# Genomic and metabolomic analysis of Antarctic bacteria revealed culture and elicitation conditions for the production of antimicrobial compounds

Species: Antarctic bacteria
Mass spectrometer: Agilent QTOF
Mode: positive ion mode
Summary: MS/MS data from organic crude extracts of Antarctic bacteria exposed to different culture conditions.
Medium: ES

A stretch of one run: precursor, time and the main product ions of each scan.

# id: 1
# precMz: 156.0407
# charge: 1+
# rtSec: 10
    Peak m/z    Abundance
      51.022          332
      51.942          577
      55.933          412
      55.945           70
      56.963          433
     139.902         1000
END

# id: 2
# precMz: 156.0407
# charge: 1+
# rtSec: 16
    Peak m/z    Abundance
      55.936          206
      56.963          252
      60.985          136
      74.011          297
     139.902         1000
END

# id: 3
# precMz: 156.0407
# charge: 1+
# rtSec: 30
    Peak m/z    Abundance
      55.933           64
      56.964          490
      60.985          159
      67.934           63
     101.038          487
     111.905          224
     139.902         1000
     153.909           85
END

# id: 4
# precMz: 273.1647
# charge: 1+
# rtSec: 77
    Peak m/z    Abundance
      60.988          547
      65.038           95
      77.037         1000
      80.055          364
      82.938          497
      98.043          621
     107.059          411
     117.051          338
     144.082          394
     192.072           44
     240.062          181
END

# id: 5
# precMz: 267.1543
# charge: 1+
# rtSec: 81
    Peak m/z    Abundance
      51.022          823
      51.940           40
      53.037          423
      72.936          467
      77.038          367
      93.059           98
     115.051          411
     130.065          184
     168.048          242
     168.075         1000
     178.063          468
     180.085          280
     195.100          588
     211.061          131
END

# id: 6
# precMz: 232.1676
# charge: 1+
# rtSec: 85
    Peak m/z    Abundance
      51.015          259
      63.015           64
      65.034          202
      72.990           66
      75.018           80
      77.029          574
      89.029           84
      90.036          140
      91.045          730
     105.045          155
     106.051          255
     115.041         1000
     116.043           95
     117.048          167
     118.043          178
     118.056           73
     121.068           98
     128.050          104
     129.046          123
     130.051          666
     142.063          103
     143.055          706
     144.072          129
     145.067           45
     156.057          119
     158.078          288
     159.083           96
END

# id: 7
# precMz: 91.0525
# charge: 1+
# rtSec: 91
    Peak m/z    Abundance
      50.015         1000
      51.018          168
      61.006          616
      62.015          344
      63.021          266
      67.036          181
END

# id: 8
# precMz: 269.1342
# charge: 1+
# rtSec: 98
    Peak m/z    Abundance
      92.051          235
     115.048         1000
     121.005          651
     137.900          187
     155.073          152
     184.882           72
     193.100           55
     196.108          302
     206.057          366
END

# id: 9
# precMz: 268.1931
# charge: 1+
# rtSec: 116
    Peak m/z    Abundance
      51.017          144
      53.033          194
      65.031          291
      66.039          344
      77.029          764
      80.040          312
      90.033          140
      91.045          461
      92.037          126
      93.046          224
     104.036           97
     106.052          150
     107.049          233
     108.050          110
     115.042          225
     116.045          134
     117.044          297
     118.052          740
     119.054          171
     127.036          112
     128.045          240
     129.051          176
     139.037          100
     140.040           88
     141.052          212
     154.049           92
     156.059           98
     166.045          159
     167.054         1000
     168.061          812
     169.063          117
     180.063          108
     181.057          148
     182.061          162
     182.072          144
     183.067          116
END

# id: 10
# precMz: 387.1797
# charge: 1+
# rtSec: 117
    Peak m/z    Abundance
      77.030          385
      79.045          489
      91.042           74
     103.041          269
     105.058         1000
     106.062           68
     119.034           39
END

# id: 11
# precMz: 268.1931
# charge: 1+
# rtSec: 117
    Peak m/z    Abundance
      51.018          225
      53.035          119
      65.031          274
      66.038          542
      77.031          816
      78.027           76
      80.040          360
      91.044          416
      92.051          125
      93.049           57
     101.021           64
     106.053          132
     107.047          202
     108.058          105
     115.039           74
     117.043          277
     118.052          670
     127.040           55
     128.046          139
     129.052          205
     130.046           58
     139.038          212
     140.045          228
     141.034           58
     141.051           50
     143.055          107
     154.049          117
     155.054          102
     156.060          177
     166.048          278
     167.054         1000
     168.060          730
     169.066           76
     181.054          136
     182.072          143
     184.076           72
END

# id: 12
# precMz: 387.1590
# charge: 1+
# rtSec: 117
    Peak m/z    Abundance
      51.017           66
      55.049           47
      65.031           78
      71.044           38
      77.030          425
      78.032           54
      79.046          357
      80.048           31
      81.026           58
      91.045          110
      93.057           72
     103.043          263
     104.046           31
     105.058         1000
     106.059          117
     116.047           33
     131.073           43
     142.055           39
END

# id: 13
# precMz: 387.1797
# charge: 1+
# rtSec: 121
    Peak m/z    Abundance
      51.017           31
      77.030          545
      79.045          353
      80.048           54
      91.044          122
     103.043          258
     105.059         1000
     106.062           88
END

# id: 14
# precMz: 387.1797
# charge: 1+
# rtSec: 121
    Peak m/z    Abundance
      51.015           30
      55.048           35
      77.030          449
      79.046          365
      91.044           78
     103.042          120
     105.057         1000
     106.061           36
END

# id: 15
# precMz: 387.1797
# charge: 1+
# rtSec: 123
    Peak m/z    Abundance
      51.017           58
      53.032           31
      65.030           39
      77.029          516
      78.033           37
      79.046          405
      88.010           38
      91.043           33
     103.042          245
     104.046           50
     105.058         1000
     106.061           89
END

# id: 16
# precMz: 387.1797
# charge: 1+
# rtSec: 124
    Peak m/z    Abundance
      77.030          460
      78.031           45
      79.045          431
     103.043          206
     105.058         1000
     106.062           77
END

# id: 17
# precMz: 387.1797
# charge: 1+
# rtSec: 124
    Peak m/z    Abundance
      51.031           32
      77.052          613
      79.068          529
      91.070           40
     103.072          249
     105.089         1000
     106.091          153
END

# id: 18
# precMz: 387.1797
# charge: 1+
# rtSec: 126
    Peak m/z    Abundance
      65.048           32
      77.051          400
      79.067          444
      80.070           40
      91.069           49
     103.071          189
     105.087         1000
     106.091          129
END

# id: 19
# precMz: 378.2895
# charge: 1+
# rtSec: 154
    Peak m/z    Abundance
      53.046           55
      55.064          482
      65.048           70
      66.052           35
      80.064           41
      81.068           66
      92.061          173
      93.072          403
      94.073           75
      97.077           64
      98.107           39
     103.054           34
     107.077          180
     108.084          174
     118.082           69
     119.081          134
     128.071           30
     132.075           58
     140.073           41
     143.102           72
     156.103           93
     158.117           31
     167.101         1000
     168.109          411
     169.113           57
     182.113           32
     183.122          262
     184.130          602
     185.134          162
     187.146           35
     195.125          151
     207.132           39
     211.138           37
     212.149           46
END

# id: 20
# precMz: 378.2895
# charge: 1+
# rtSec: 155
    Peak m/z    Abundance
      55.064          271
      56.058           40
      57.081           34
      66.057           53
      80.062           74
      81.071           34
      83.099           62
      90.050           50
      92.071           39
      93.072          377
     107.077          621
     108.074           43
     108.084           30
     117.063           54
     118.073          124
     119.079          364
     120.090           60
     129.092           49
     131.097           61
     134.089           49
     135.101           67
     136.108           59
     140.072           35
     141.090           41
     166.095           91
     167.100         1000
     168.108          282
     169.112          140
     182.128           76
     183.120          202
     184.129          742
     185.131           99
     195.121          101
     210.134           51
     221.149           47
     236.790           42
END

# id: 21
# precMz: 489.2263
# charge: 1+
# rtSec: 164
    Peak m/z    Abundance
      77.038          110
      79.053          148
      91.054           69
     103.053           92
     105.069         1000
     106.073           42
     119.047           37
END

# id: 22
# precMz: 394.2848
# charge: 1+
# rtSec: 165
    Peak m/z    Abundance
      55.015          224
      55.054          521
      56.055           86
      57.068           77
      65.038          283
      67.053          258
      71.004          100
      77.040          216
      80.047          101
      81.030           86
      81.055           84
      83.082          193
      91.042          145
      91.057          109
      92.046          271
      93.056         1000
     106.052          277
     107.060          714
     108.067          184
     118.056           81
     120.079          100
     129.071          158
     134.044          325
     144.080          119
     154.063          108
     157.085          125
     166.060          278
     167.071          209
     169.072          146
     169.086          129
     181.072          193
     182.079          158
     183.091          449
     184.100          610
     185.106          161
     212.092          100
END

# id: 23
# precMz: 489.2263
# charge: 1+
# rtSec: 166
    Peak m/z    Abundance
      51.021           34
      77.037           93
      79.055          195
      91.053           78
      93.067           53
     103.053           67
     105.069         1000
     106.071          107
END

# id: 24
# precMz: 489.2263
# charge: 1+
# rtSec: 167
    Peak m/z    Abundance
      77.037          143
      79.053          145
      91.054           70
      93.068           57
     103.055           58
     105.069         1000
     106.073           75
     119.046           87
     183.088           35
END

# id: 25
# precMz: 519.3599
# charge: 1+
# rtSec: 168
    Peak m/z    Abundance
      57.069           48
     106.066           32
     117.056          107
     118.064          278
     130.064           43
     131.072           42
     132.080          759
     133.084           61
     134.096           39
     144.081          167
     145.087          184
     146.094           83
     157.100           61
     158.094          229
     159.102          195
     160.109           33
     174.126         1000
     175.130          149
END

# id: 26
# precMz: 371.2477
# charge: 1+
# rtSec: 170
    Peak m/z    Abundance
     115.051           48
     157.089          147
     158.093           47
     167.069           39
     182.095          134
     184.109          123
     198.121           73
     324.170           31
     325.167          131
     339.184         1000
     340.185          407
     341.188           75
END

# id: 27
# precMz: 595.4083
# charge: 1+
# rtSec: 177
    Peak m/z    Abundance
      57.070          385
      58.073           74
      95.085           86
     103.052           74
     118.062          142
     130.065          211
     132.080          101
     142.062           82
     165.054           72
     195.094           79
     203.140          108
     204.080          445
     205.089          141
     211.084          335
     212.084           96
     219.100          160
     219.174           82
     220.097          155
     221.107          423
     222.104          117
     223.089          122
     233.103          129
     234.088          206
     247.075          100
     247.120          162
     248.120           91
     249.100          605
     249.135           88
     250.105          121
     251.112          104
     261.101          138
     267.105           92
     275.115          184
     276.124         1000
     277.131          448
     318.169           89
END

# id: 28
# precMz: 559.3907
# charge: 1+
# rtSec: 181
    Peak m/z    Abundance
     132.077           73
     158.097          229
     170.089           78
     171.102          197
     172.105          148
     174.129          286
     182.094           72
     183.101           72
     184.109          182
     198.127         1000
     199.131          526
     214.158          420
     215.159           91
     300.164          121
     315.181          165
     341.196          297
     342.201          203
     343.212          130
     355.215          325
     356.220          214
     357.229          356
     358.241           97
     371.247          854
     372.246          408
     458.253          124
     484.259           81
     498.287          108
     499.291          193
     512.295           87
     513.312          144
     514.320          656
     515.319          243
     516.324          258
     528.334          292
     529.324          108
     530.349          101
END

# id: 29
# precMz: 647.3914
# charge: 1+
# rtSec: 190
    Peak m/z    Abundance
      57.069          662
      77.040          151
      84.052           56
      85.031          522
      91.051         1000
     105.068          933
     119.084          510
     147.116          451
     159.109          414
     200.135          194
     207.100          183
     210.109          749
     211.127          312
     237.052          375
     253.172           90
     297.128          157
     368.178          436
     403.185          400
     481.073           54
     493.234          394
     604.357          438
END

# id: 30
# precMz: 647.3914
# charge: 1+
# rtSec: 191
    Peak m/z    Abundance
      57.069         1000
      69.032          372
      79.056          469
      83.050          164
      85.025          178
      93.072          677
     105.067          672
     106.071          725
     117.067          643
     119.050          232
     119.084          272
     121.063          281
     127.046          252
     132.093          324
     147.116          412
     148.113          315
     159.019          295
     183.086          210
     195.099          170
     211.131          345
     235.039          134
     291.103           58
     292.108          456
     312.148          279
     313.175          183
     326.136          154
     349.251          275
     353.195          220
     378.149          439
     417.169          181
     457.249          221
     493.199          212
     493.231          380
     629.366           58
END

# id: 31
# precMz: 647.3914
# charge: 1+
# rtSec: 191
    Peak m/z    Abundance
      56.056          268
      57.068          999
      83.047          631
      85.031          345
      93.069          252
     105.065          334
     106.072          416
     107.047          169
     117.070          281
     119.052           49
     137.021          331
     147.113          197
     158.088          473
     182.081          167
     184.104          665
     185.112          196
     235.051         1000
     237.058          222
     270.112          279
     274.098          339
     286.128          260
     290.193          204
     299.111          365
     311.073          187
     404.151          111
     405.020           56
     460.198          127
END

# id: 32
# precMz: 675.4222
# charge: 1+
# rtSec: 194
    Peak m/z    Abundance
      57.068          525
      83.049          478
      87.039          247
      93.068          557
     107.083          236
     119.085         1000
     133.115           49
     135.078          780
     171.074          268
     175.140           33
     249.107          160
     276.179          324
     286.105          615
     308.147          287
     315.080          272
     363.270          105
     503.191          105
     509.260          540
END

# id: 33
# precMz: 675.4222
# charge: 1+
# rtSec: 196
    Peak m/z    Abundance
      69.034          344
      71.045          379
      74.102          230
      83.050           91
      93.068          714
     105.071          385
     119.081          451
     119.103           34
     121.065         1000
     240.120           84
     246.130          121
     249.113          186
     269.298          424
     283.132          144
     394.121           97
     431.732          115
     517.218          249
     535.240          319
END
